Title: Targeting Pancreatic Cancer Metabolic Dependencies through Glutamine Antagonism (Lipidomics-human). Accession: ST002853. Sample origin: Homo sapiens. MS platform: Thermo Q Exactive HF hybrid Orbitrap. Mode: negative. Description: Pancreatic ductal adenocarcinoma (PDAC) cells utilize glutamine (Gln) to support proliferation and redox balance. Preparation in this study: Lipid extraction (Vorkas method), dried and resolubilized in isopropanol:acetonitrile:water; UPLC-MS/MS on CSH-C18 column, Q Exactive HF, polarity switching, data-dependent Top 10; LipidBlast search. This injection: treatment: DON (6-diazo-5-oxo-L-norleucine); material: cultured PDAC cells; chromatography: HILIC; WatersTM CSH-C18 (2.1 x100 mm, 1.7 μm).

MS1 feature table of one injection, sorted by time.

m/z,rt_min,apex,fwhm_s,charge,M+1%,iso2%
540.0526,10.94,8.3e5,15,1,12,3
118.0731,10.94,3.3e5,7,1,4,-
118.0271,10.94,2.4e5,9,-,-,-
98.9477,10.98,1.9e5,8,-,-,-
88.0392,11.07,2.9e6,16,1,2,-
172.9570,11.09,5.1e5,12,-,-,-
92.0462,11.09,2.0e5,12,-,-,-
242.0509,11.11,1.5e5,20,1,6,-
113.0232,11.16,8.9e5,19,1,2,-
71.0126,11.16,6.7e5,18,1,1,-
89.0232,11.16,5.7e5,18,1,2,-
179.0552,11.16,5.4e5,10,-,-,-
101.0231,11.16,3.1e5,13,-,-,-
85.0283,11.16,1.9e5,19,-,-,-
366.1079,11.18,2.1e5,15,-,-,-
367.1049,11.20,1.4e6,13,1,8,1
188.0556,11.22,1.8e6,14,1,3,-
161.0445,11.22,1.2e6,14,1,2,-
108.0111,11.22,3.1e5,10,-,-,-
124.0307,11.25,5.3e5,10,-,-,-
374.0927,11.25,1.7e5,38,-,-,-
436.1121,11.27,1.2e6,8,1,8,2
271.0034,11.27,5.9e5,10,1,2,5
124.0061,11.30,3.4e7,14,1,2,5
79.9561,11.30,8.7e5,11,-,-,-
123.9808,11.32,7.3e5,9,-,-,-
124.0310,11.32,6.9e5,9,1,2,5
123.9818,11.37,4.3e5,11,-,-,-
127.0499,11.37,3.4e5,11,1,4,-
145.0607,11.39,5.5e6,15,1,2,-
249.0541,11.39,1.9e5,27,-,-,-
431.0905,11.41,3.2e6,12,1,7,5
123.9815,11.41,3.7e5,8,-,-,-
106.0396,11.41,2.0e5,7,-,-,-
272.0880,11.44,7.1e5,19,-,-,-
146.0756,11.44,3.5e5,8,-,-,-
123.9806,11.44,2.5e5,5,-,-,-
367.9889,11.46,7.0e5,20,-,-,-
369.9856,11.46,3.6e5,21,1,22,64
288.0649,11.46,1.7e5,21,-,-,-
